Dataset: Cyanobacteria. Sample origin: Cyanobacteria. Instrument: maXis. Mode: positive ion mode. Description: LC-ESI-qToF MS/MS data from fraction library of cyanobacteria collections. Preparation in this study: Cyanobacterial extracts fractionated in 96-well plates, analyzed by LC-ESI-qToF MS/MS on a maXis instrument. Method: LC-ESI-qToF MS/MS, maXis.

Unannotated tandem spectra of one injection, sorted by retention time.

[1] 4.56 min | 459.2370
| m/z | rel. int. |
|---|---|
| 149.0711 | 75 |
| 175.0764 | 91 |
| 183.0399 | 100 |
| 201.0187 | 77 |
| 203.1458 | 95 |
| 210.0585 | 81 |
| 214.9198 | 86 |
| 217.0516 | 77 |
| 220.8587 | 79 |
| 290.1032 | 98 |
| 324.8842 | 79 |
| 368.2060 | 79 |
| 400.7225 | 79 |
| 457.2122 | 79 |

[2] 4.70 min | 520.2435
| m/z | rel. int. |
|---|---|
| 179.0725 | 12 |
| 192.1002 | 13 |
| 246.1804 | 11 |
| 248.0848 | 39 |
| 321.2537 | 13 |
| 340.1287 | 14 |
| 342.1290 | 38 |
| 373.2802 | 20 |
| 439.2594 | 54 |
| 450.2542 | 12 |
| 483.2685 | 11 |
| 484.2625 | 14 |
| 486.2349 | 14 |
| 520.2393 | 100 |

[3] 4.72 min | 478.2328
| m/z | rel. int. |
|---|---|
| 144.9741 | 3 |
| 185.0317 | 3 |
| 206.0943 | 3 |
| 226.0845 | 3 |
| 227.0947 | 3 |
| 263.0656 | 3 |
| 302.0480 | 3 |
| 428.1924 | 3 |
| 460.2203 | 14 |
| 462.2800 | 3 |
| 475.2712 | 3 |
| 476.2935 | 4 |
| 476.3252 | 3 |
| 478.2310 | 100 |

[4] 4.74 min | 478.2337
| m/z | rel. int. |
|---|---|
| 227.0919 | 1 |
| 228.0996 | 3 |
| 263.0674 | 2 |
| 304.0746 | 2 |
| 428.2025 | 1 |
| 432.2415 | 2 |
| 439.0902 | 1 |
| 446.2107 | 2 |
| 460.2230 | 6 |
| 461.2221 | 2 |
| 462.2247 | 1 |
| 464.2368 | 2 |
| 476.2172 | 3 |
| 478.2346 | 100 |

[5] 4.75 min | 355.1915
| m/z | rel. int. |
|---|---|
| 105.0703 | 6 |
| 173.0970 | 6 |
| 197.0775 | 5 |
| 198.8609 | 4 |
| 212.9874 | 5 |
| 243.0791 | 5 |
| 277.0397 | 6 |
| 292.2426 | 5 |
| 310.2023 | 5 |
| 317.1342 | 7 |
| 325.1783 | 21 |
| 326.1806 | 5 |
| 333.1643 | 5 |
| 355.1921 | 100 |

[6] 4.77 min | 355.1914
| m/z | rel. int. |
|---|---|
| 97.1269 | 2 |
| 149.0651 | 2 |
| 192.1119 | 2 |
| 241.0978 | 2 |
| 248.9592 | 2 |
| 263.2396 | 2 |
| 272.9022 | 2 |
| 273.1884 | 2 |
| 278.9143 | 2 |
| 289.1657 | 2 |
| 302.8831 | 3 |
| 325.1829 | 14 |
| 328.1676 | 2 |
| 355.1926 | 100 |

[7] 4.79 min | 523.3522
| m/z | rel. int. |
|---|---|
| 162.0886 | 10 |
| 262.2137 | 13 |
| 276.2281 | 15 |
| 280.9214 | 10 |
| 321.2537 | 30 |
| 322.2365 | 21 |
| 325.2305 | 10 |
| 326.2430 | 12 |
| 359.2679 | 11 |
| 439.2612 | 100 |
| 440.2653 | 25 |
| 441.2578 | 16 |
| 520.2379 | 15 |
| 523.3472 | 27 |

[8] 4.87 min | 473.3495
| m/z | rel. int. |
|---|---|
| 189.1144 | 5 |
| 295.2083 | 14 |
| 295.7120 | 5 |
| 304.2162 | 19 |
| 304.7154 | 11 |
| 309.1701 | 6 |
| 313.2206 | 24 |
| 313.7242 | 11 |
| 314.2209 | 5 |
| 322.2275 | 100 |
| 322.7273 | 55 |
| 323.2303 | 18 |
| 323.7312 | 5 |
| 325.2326 | 5 |

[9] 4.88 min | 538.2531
| m/z | rel. int. |
|---|---|
| 131.0717 | 12 |
| 208.0975 | 12 |
| 235.1315 | 18 |
| 273.1781 | 12 |
| 309.1762 | 15 |
| 325.2403 | 21 |
| 327.1859 | 20 |
| 364.0862 | 19 |
| 366.1003 | 21 |
| 379.2267 | 12 |
| 398.7396 | 12 |
| 484.8291 | 12 |
| 520.2371 | 12 |
| 538.2549 | 100 |

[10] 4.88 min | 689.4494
| m/z | rel. int. |
|---|---|
| 309.1728 | 24 |
| 325.2329 | 8 |
| 327.1847 | 17 |
| 328.1942 | 4 |
| 329.1903 | 4 |
| 345.1966 | 5 |
| 369.1925 | 5 |
| 387.2050 | 100 |
| 388.2091 | 20 |
| 389.2114 | 4 |
| 390.2025 | 3 |
| 405.2162 | 13 |
| 406.2244 | 5 |
| 689.4463 | 4 |

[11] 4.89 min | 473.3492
| m/z | rel. int. |
|---|---|
| 295.2109 | 5 |
| 304.2155 | 13 |
| 304.7183 | 5 |
| 313.2215 | 17 |
| 313.7211 | 7 |
| 322.2270 | 100 |
| 322.7289 | 44 |
| 323.2280 | 11 |
| 324.2208 | 3 |

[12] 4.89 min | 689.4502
| m/z | rel. int. |
|---|---|
| 309.1748 | 20 |
| 310.1757 | 5 |
| 325.2351 | 8 |
| 326.2356 | 3 |
| 327.1850 | 13 |
| 345.1947 | 6 |
| 387.2054 | 100 |
| 388.2089 | 25 |
| 389.2088 | 7 |
| 391.1968 | 3 |
| 405.2147 | 16 |
| 406.2142 | 5 |
| 689.4466 | 6 |
